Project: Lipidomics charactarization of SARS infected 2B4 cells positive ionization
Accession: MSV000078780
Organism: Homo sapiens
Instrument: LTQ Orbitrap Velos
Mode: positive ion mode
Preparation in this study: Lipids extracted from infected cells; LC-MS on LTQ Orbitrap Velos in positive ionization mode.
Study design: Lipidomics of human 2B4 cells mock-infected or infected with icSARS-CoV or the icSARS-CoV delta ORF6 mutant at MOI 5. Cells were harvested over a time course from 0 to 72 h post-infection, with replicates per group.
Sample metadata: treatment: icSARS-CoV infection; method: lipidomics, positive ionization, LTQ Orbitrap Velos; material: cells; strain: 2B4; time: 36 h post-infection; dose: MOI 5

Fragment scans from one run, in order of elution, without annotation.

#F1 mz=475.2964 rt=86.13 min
m/z;Abundance
111.1414;0.042
164.9567;0.049
183.2218;0.042
224.7498;0.039
234.1559;0.047
248.8657;0.047
248.8906;0.044
257.8267;0.039
302.7842;0.047
307.1092;0.519
321.7157;0.043
323.8822;0.057
363.1708;1.000
365.0532;0.046
389.2155;0.041
419.2342;0.608
429.2654;0.044

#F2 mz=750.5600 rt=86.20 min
m/z;Abundance
359.3259;0.077
361.3413;0.377
364.3007;1.000
386.3694;0.064
387.3309;0.418
390.2738;0.914
392.4129;0.302
479.6741;0.051
507.5447;0.044
510.5961;0.045
609.5452;0.088
626.6247;0.056
677.4863;0.046
707.6323;0.125
732.6773;0.409
733.6655;0.097

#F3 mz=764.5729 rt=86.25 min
m/z;Abundance
184.0823;0.390
185.9990;0.089
340.2737;0.115
378.3974;0.214
467.4188;0.101
493.4920;0.476
519.6719;0.137
521.5372;0.107
575.7205;0.113
580.7055;0.120
614.2688;0.193
617.6223;0.115
623.6141;1.000
663.7004;0.162
705.6722;0.113
729.5466;0.133
746.6151;0.281
747.7897;0.196

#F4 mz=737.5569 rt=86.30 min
m/z;Abundance
186.0835;0.058
245.1732;0.061
263.2958;1.000
323.2443;0.066
378.3570;0.116
379.4256;0.098
475.3384;0.248
519.3858;0.055
583.6472;0.069
593.4512;0.127
597.4386;0.077
601.7884;0.093
608.5574;0.100
660.7184;0.093
663.6708;0.153
693.6508;0.188
719.5601;0.254
726.7516;0.205

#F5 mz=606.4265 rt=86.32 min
m/z;Abundance
135.1530;0.059
137.1469;0.060
151.1069;0.092
247.2390;0.146
248.2755;0.055
249.2593;0.059
265.2421;1.000
266.2659;0.278
267.2777;0.334
268.2809;0.144
321.3298;0.224
322.3307;0.060
342.4172;0.061
531.5938;0.218
532.6385;0.087
549.7676;0.055
588.5006;0.128
598.0576;0.053

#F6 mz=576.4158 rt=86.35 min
m/z;Abundance
239.2382;0.205
240.2697;0.164
257.2013;0.155
263.7213;0.210
265.3269;0.693
293.1920;0.174
314.2352;0.107
321.8936;0.238
402.4173;0.150
428.3299;0.136
469.5406;0.138
475.4781;0.321
520.8734;0.119
556.0408;0.144
558.6381;0.603
559.5023;1.000
560.2736;0.146
567.8843;0.162

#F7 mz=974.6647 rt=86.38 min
m/z;Abundance
287.0977;0.124
575.9176;0.220
603.7130;0.335
615.6409;0.137
619.7651;0.225
627.8008;0.250
631.6144;0.276
632.5797;0.215
641.5699;0.170
655.3127;0.161
695.5609;0.177
710.4427;0.148
763.5399;0.140
771.4376;0.162
815.7474;0.131
843.6573;1.000
889.7751;0.152
906.5410;0.143

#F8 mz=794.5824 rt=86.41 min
m/z;Abundance
184.0731;1.000
198.9745;0.139
320.6645;0.032
523.4675;0.038

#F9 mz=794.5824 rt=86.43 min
m/z;Abundance
184.0783;0.517
198.9352;0.075
437.2775;0.072
459.3643;0.148
509.6063;0.062
521.5703;0.356
523.5939;1.000
535.5845;0.104
537.5613;0.160
549.6359;0.345
551.5647;0.190
563.7257;0.080
577.6689;0.188
653.5716;0.517
735.6086;0.259
759.2837;0.063
776.7704;0.091
777.6143;0.243

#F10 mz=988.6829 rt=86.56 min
m/z;Abundance
386.4109;0.199
486.5593;0.107
603.7238;0.188
605.6089;0.088
627.7808;0.176
629.6183;0.093
661.5436;0.225
668.5971;0.121
689.5966;0.379
704.2502;0.121
715.8111;0.127
716.5427;0.266
717.7855;0.113
727.5095;0.104
829.6705;0.164
836.2872;0.154
903.6597;1.000
970.7073;0.092

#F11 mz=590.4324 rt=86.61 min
m/z;Abundance
265.2358;0.035
279.2039;0.047
529.6287;0.046
530.4001;0.053
572.5283;0.275
573.4509;1.000

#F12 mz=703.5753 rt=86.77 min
m/z;Abundance
184.0331;1.000
364.2882;0.137
365.2231;0.045
605.6241;0.057
685.6761;0.171
686.5531;0.031
695.1110;0.043

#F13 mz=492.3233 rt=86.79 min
m/z;Abundance
126.0258;0.031
286.2162;0.058
349.7117;0.049
380.2039;0.039
392.7678;0.097
407.4328;0.032
408.6807;0.036
417.3091;0.040
432.6572;0.038
435.1716;0.054
436.2174;0.281
439.2664;0.039
449.1196;0.031
474.4520;0.178
475.3383;1.000
483.6858;0.196

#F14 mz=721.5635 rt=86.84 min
m/z;Abundance
184.0185;0.482
185.0412;0.166
185.9062;0.084
267.2067;0.043
370.2666;0.067
450.4242;0.051
542.6859;0.049
579.6572;0.046
592.4835;0.106
595.3679;1.000
597.6027;0.111
606.5117;0.695
623.6785;0.097
658.6307;0.077
661.5491;0.327
703.7617;0.156
704.6412;0.287
705.2737;0.057

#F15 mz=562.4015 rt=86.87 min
m/z;Abundance
182.1763;0.118
193.1386;0.071
283.1388;0.106
300.3558;0.115
317.1621;0.079
333.4052;0.193
392.3383;0.131
395.3455;0.061
416.2654;0.071
462.7401;0.170
475.5509;0.071
478.5374;0.109
488.5638;0.080
501.4497;0.063
504.4428;0.071
526.9449;0.137
544.5865;1.000
545.3983;0.400

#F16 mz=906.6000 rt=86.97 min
m/z;Abundance
287.0300;0.161
568.6872;0.175
579.6899;0.257
605.5883;0.281
606.8027;0.056
607.7238;0.093
626.7830;0.056
633.6440;0.059
635.6715;0.065
646.6095;0.482
648.6489;0.061
649.5272;0.065
747.6289;0.120
772.6897;0.095
775.8183;0.068
821.6978;1.000
847.5748;0.139
889.7040;0.152

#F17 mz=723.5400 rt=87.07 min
m/z;Abundance
249.2444;0.090
270.1945;0.062
300.9842;0.044
358.3066;0.068
359.3767;0.045
364.3632;0.077
365.4205;0.073
386.3869;0.038
510.2609;0.042
597.5182;0.063
599.5909;1.000
608.6099;0.105
625.5938;0.196
663.4926;0.109
664.5927;0.092
688.4539;0.056
705.5046;0.074
706.5537;0.177

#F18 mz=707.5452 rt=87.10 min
m/z;Abundance
183.9991;1.000
185.0370;0.275
236.2248;0.045
457.8602;0.039
507.5685;0.038
530.3986;0.033
542.8016;0.034
561.7222;0.035
576.1904;0.037
581.2718;0.032
583.5338;0.058
592.5060;0.278
609.7159;0.036
638.2957;0.036
663.9590;0.032
689.4678;0.160
690.4892;0.040
698.7927;0.062

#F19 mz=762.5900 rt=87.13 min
m/z;Abundance
184.0168;1.000
185.0096;0.336
186.1464;0.114
378.4309;0.102
480.5013;0.032
505.4847;0.044
577.6617;0.613
587.5735;0.030
621.4684;0.077
719.6821;0.083
720.6628;0.030
744.6070;0.108
745.5802;0.047

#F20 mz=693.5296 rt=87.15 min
m/z;Abundance
184.1742;0.917
185.1769;0.317
291.1895;0.283
298.7332;1.000
309.3016;0.565
325.2656;0.326
347.1265;0.376
366.2693;0.268
391.2105;0.345
405.3548;0.269
422.2399;0.321
557.5107;0.254
578.9202;0.302
619.5337;0.433
637.5345;0.421
657.6078;0.389
675.7873;0.523
676.6307;0.384

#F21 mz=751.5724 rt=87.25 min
m/z;Abundance
277.3291;0.592
361.2413;0.195
362.3598;0.235
364.3505;1.000
365.4084;0.721
387.0984;0.307
388.1395;0.770
390.3408;0.833
391.4032;0.585
392.3339;0.357
393.3615;0.465
480.7352;0.181
606.7435;0.213
610.3618;0.215
627.6946;0.537
653.4687;0.206
715.6656;0.221
733.6187;0.631

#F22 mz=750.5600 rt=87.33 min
m/z;Abundance
183.9530;0.052
359.2614;0.092
360.0797;0.048
361.3054;0.243
364.2734;1.000
387.2646;0.503
390.3287;0.740
392.3466;0.343
505.5286;0.048
526.4185;0.041
578.6837;0.085
609.7105;0.140
626.5781;0.064
663.4185;0.091
665.3268;0.041
707.7618;0.130
732.6291;0.407
741.6895;0.037

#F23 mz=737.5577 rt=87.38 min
m/z;Abundance
184.0373;0.096
219.1630;0.158
263.2196;1.000
273.0883;0.149
301.3437;0.142
329.1691;0.084
351.0610;0.077
440.3074;0.083
494.3686;0.087
509.3752;0.110
601.4567;0.117
611.5621;0.149
613.4292;0.083
663.6050;0.297
677.7451;0.086
695.5618;0.084
719.7797;0.180
720.5400;0.099

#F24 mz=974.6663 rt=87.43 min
m/z;Abundance
477.3394;0.283
565.1559;0.273
627.7117;0.323
646.3480;0.317
655.7987;1.000
690.3773;0.298
691.2709;0.283
703.7307;0.255
727.7252;0.382
746.9471;0.296
756.5734;0.351
808.7101;0.259
839.1307;0.229
843.6826;0.684
871.3615;0.331
889.6103;0.696
938.9571;0.362
956.2983;0.588

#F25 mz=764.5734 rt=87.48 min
m/z;Abundance
184.1238;0.197
185.0558;0.115
378.8229;0.129
493.4836;0.315
507.4876;0.142
510.4136;0.116
519.4789;0.151
521.6060;0.506
579.5971;0.312
605.5665;0.111
623.6874;1.000
624.6194;0.121
628.9603;0.108
704.4712;0.156
705.5786;0.346
721.5789;0.184
746.8459;0.174
747.7463;0.262

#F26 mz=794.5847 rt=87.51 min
m/z;Abundance
184.0952;0.267
457.3763;0.077
459.4041;0.049
464.3846;0.047
495.5883;0.104
521.5021;0.382
523.5187;1.000
535.6177;0.220
537.6050;0.143
549.5894;0.349
551.6035;0.140
563.6766;0.072
614.7026;0.032
653.7111;0.485
735.5614;0.231
776.2116;0.032
777.0848;0.118
777.7281;0.179

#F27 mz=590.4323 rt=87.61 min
m/z;Abundance
235.2138;0.038
255.2447;0.080
277.1951;0.040
395.2442;0.049
439.5182;0.031
454.0197;0.040
458.8000;0.049
493.3180;0.033
503.4955;0.052
530.3100;0.043
531.4771;0.031
554.9239;0.057
572.5341;0.131
573.5375;1.000
581.4507;0.033

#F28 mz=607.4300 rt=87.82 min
m/z;Abundance
177.1983;0.038
247.3097;0.110
248.2796;0.053
250.2843;0.032
265.2143;0.266
266.3130;0.257
267.2445;0.229
268.3219;0.127
279.2573;0.045
301.3512;0.032
341.3271;0.033
495.2914;0.136
532.6417;0.040
551.3326;1.000
589.6231;0.067
598.4089;0.050

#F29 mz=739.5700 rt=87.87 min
m/z;Abundance
155.0148;0.128
211.0557;0.087
247.2482;0.113
265.2291;0.387
285.3077;0.088
303.3456;0.379
321.3051;0.073
378.3843;0.067
401.2985;0.187
419.2949;0.225
457.3975;0.161
475.3519;0.270
529.5179;0.125
603.6169;0.572
604.6498;0.065
681.3799;0.077
721.7363;0.094
739.5666;1.000

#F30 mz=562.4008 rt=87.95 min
m/z;Abundance
205.0121;0.130
213.2185;0.115
218.0875;0.123
249.2409;0.091
252.2277;0.111
281.0150;0.105
325.2595;0.124
326.3798;0.153
454.1259;0.111
457.8200;0.091
477.3580;0.108
502.2478;0.385
503.2236;0.119
526.4889;0.229
533.1772;0.192
544.4995;1.000
545.5479;0.164
554.0113;0.360
